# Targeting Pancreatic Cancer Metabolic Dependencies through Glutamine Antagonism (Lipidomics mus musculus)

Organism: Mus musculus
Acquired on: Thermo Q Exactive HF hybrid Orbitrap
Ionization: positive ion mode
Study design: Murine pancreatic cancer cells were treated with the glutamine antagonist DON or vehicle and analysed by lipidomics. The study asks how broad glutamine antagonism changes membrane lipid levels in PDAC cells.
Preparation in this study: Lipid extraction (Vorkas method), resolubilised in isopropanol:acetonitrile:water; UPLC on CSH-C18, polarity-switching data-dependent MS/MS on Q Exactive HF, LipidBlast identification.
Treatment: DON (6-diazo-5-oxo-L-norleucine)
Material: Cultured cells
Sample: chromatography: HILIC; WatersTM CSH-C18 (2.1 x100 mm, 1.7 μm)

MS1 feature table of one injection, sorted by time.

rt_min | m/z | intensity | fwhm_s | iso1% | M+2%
7.25 | 842.5794 | 2.3e4 | 8 | 57 | -
7.25 | 664.4915 | 1.3e4 | 9 | 64 | -
7.27 | 905.5155 | 3.2e4 | 9 | 62 | 17
7.27 | 623.5038 | 2.4e4 | 9 | 45 | -
7.27 | 927.4979 | 1.8e4 | 8 | 46 | -
7.27 | 708.5626 | 1.7e4 | 7 | 35 | -
7.30 | 612.1642 | 1.9e4 | 62 | 48 | -
7.32 | 552.1969 | 3.2e4 | 69 | 39 | 27
7.36 | 537.4742 | 1.3e4 | 7 | - | -
7.38 | 479.4207 | 3.0e4 | 7 | 30 | -
7.41 | 680.5228 | 4.7e4 | 8 | 36 | -
7.43 | 381.3338 | 3.0e4 | 7 | 20 | -
7.43 | 752.5229 | 1.5e4 | 16 | - | -
7.45 | 636.4603 | 2.8e4 | 16 | 37 | -
7.47 | 463.4256 | 2.6e4 | 7 | 29 | -
7.47 | 661.5281 | 2.1e4 | 7 | 39 | -
7.49 | 764.5439 | 9.6e4 | 8 | 51 | 12
7.49 | 769.4994 | 7.9e4 | 9 | 40 | 11
7.49 | 791.4813 | 4.9e4 | 8 | 46 | 10
7.51 | 747.5176 | 4.9e4 | 9 | 40 | -
7.51 | 876.4586 | 1.5e4 | 8 | 44 | -
7.51 | 690.5073 | 1.4e4 | 13 | 49 | -
7.60 | 698.4734 | 2.6e4 | 10 | 47 | -
7.60 | 706.5385 | 2.3e4 | 9 | 51 | -
7.62 | 664.4919 | 4.0e4 | 8 | 40 | -
7.62 | 1153.7215 | 1.8e4 | 7 | 66 | -
7.62 | 850.5444 | 1.6e4 | 8 | 64 | -
7.62 | 584.5402 | 1.5e4 | 8 | 53 | -
7.65 | 440.4098 | 4.6e4 | 8 | 31 | -
7.65 | 814.5598 | 1.8e4 | 9 | 79 | -
7.65 | 819.5151 | 1.6e4 | 8 | 41 | -
7.65 | 726.5080 | 1.5e4 | 9 | 41 | -
7.67 | 437.4101 | 7.4e4 | 6 | 25 | -
7.67 | 776.2327 | 5.2e4 | 8 | 63 | 53
7.67 | 817.2592 | 2.5e4 | 6 | 68 | 50
7.67 | 495.4632 | 2.0e4 | 8 | - | -
7.67 | 469.3861 | 1.3e4 | 8 | - | -
7.69 | 752.5229 | 7.9e4 | 7 | 49 | 12
7.71 | 424.4260 | 1.7e5 | 7 | 27 | 4
7.71 | 388.3547 | 1.0e5 | 7 | 26 | -
7.71 | 453.4776 | 3.9e4 | 7 | 37 | -
7.71 | 662.4762 | 2.1e4 | 29 | - | -
7.71 | 467.4935 | 1.8e4 | 7 | - | -
7.78 | 840.5753 | 2.4e4 | 8 | 51 | -
7.78 | 636.4966 | 2.1e4 | 11 | 37 | -
7.78 | 845.5307 | 1.4e4 | 8 | 52 | -
7.84 | 900.5603 | 3.7e4 | 7 | 43 | -
7.84 | 876.5600 | 2.3e4 | 9 | 43 | -
7.84 | 881.5152 | 1.5e4 | 9 | - | -
7.84 | 599.5038 | 1.2e4 | 8 | 41 | -
7.86 | 724.4893 | 3.5e4 | 10 | 46 | -
7.86 | 850.5445 | 3.2e4 | 8 | 59 | 18
7.86 | 573.4879 | 2.3e4 | 8 | 46 | -
7.86 | 855.4998 | 2.2e4 | 8 | 66 | -
7.86 | 905.5160 | 1.8e4 | 7 | 57 | -
7.86 | 623.5037 | 1.7e4 | 7 | - | -
7.86 | 877.4818 | 1.4e4 | 8 | 53 | -
7.86 | 927.4972 | 1.4e4 | 5 | 42 | -
7.89 | 833.5178 | 1.5e4 | 7 | 40 | -
7.91 | 690.5074 | 6.0e4 | 29 | 43 | 10
7.93 | 927.4267 | 7.3e4 | 8 | 66 | 18
7.93 | 869.3733 | 6.8e4 | 8 | 62 | 15
7.93 | 891.3551 | 4.1e4 | 8 | 61 | 17
7.93 | 886.4002 | 4.0e4 | 8 | 62 | 20
7.93 | 907.3290 | 1.4e4 | 7 | 54 | -
7.95 | 535.3500 | 5.4e4 | 7 | 36 | -
7.95 | 499.2787 | 4.1e4 | 8 | 35 | -
7.97 | 778.5385 | 9.7e4 | 8 | 49 | 13
8.04 | 790.5597 | 4.7e4 | 12 | 44 | 15
8.04 | 808.5129 | 3.3e4 | 7 | - | -
8.04 | 795.5151 | 2.8e4 | 14 | 52 | 16
8.04 | 662.5124 | 1.9e4 | 31 | - | -
8.04 | 773.5333 | 1.5e4 | 13 | 54 | -
8.06 | 926.5761 | 3.3e4 | 9 | 55 | -
8.06 | 817.4969 | 2.1e4 | 12 | 67 | -
8.08 | 876.5602 | 4.0e4 | 8 | 55 | 20
8.08 | 881.5157 | 2.8e4 | 8 | 54 | 16
8.08 | 931.5315 | 1.7e4 | 11 | 66 | -
8.08 | 859.5342 | 1.6e4 | 8 | 39 | -
8.08 | 903.4983 | 1.5e4 | 8 | 43 | -
8.10 | 599.5037 | 2.5e4 | 8 | 44 | -
8.17 | 706.5386 | 3.1e4 | 8 | 33 | 9
8.21 | 549.4880 | 6.3e4 | 9 | 32 | 6
8.21 | 831.5000 | 4.8e4 | 11 | 53 | 18
8.21 | 717.5546 | 1.4e4 | 7 | 42 | -
8.24 | 826.5447 | 6.1e4 | 11 | 54 | 14
8.24 | 834.5286 | 5.2e4 | 12 | - | -
8.24 | 809.5180 | 3.4e4 | 9 | 41 | -
8.24 | 598.5159 | 3.2e4 | 7 | 34 | -
8.24 | 853.4816 | 2.8e4 | 11 | 41 | -
8.24 | 608.4653 | 2.6e4 | 8 | 34 | -
8.24 | 425.3390 | 1.8e4 | 8 | 37 | -
8.24 | 856.5104 | 1.6e4 | 12 | - | -
8.26 | 540.4625 | 4.0e4 | 7 | 31 | -
8.26 | 869.5544 | 3.1e4 | 9 | 47 | -
8.26 | 891.5365 | 2.0e4 | 10 | 48 | -
8.26 | 886.5809 | 1.6e4 | 10 | 54 | -
8.26 | 562.4446 | 1.5e4 | 7 | - | -
8.26 | 609.5246 | 1.5e4 | 9 | 45 | -
8.26 | 913.5183 | 1.2e4 | 8 | 53 | -
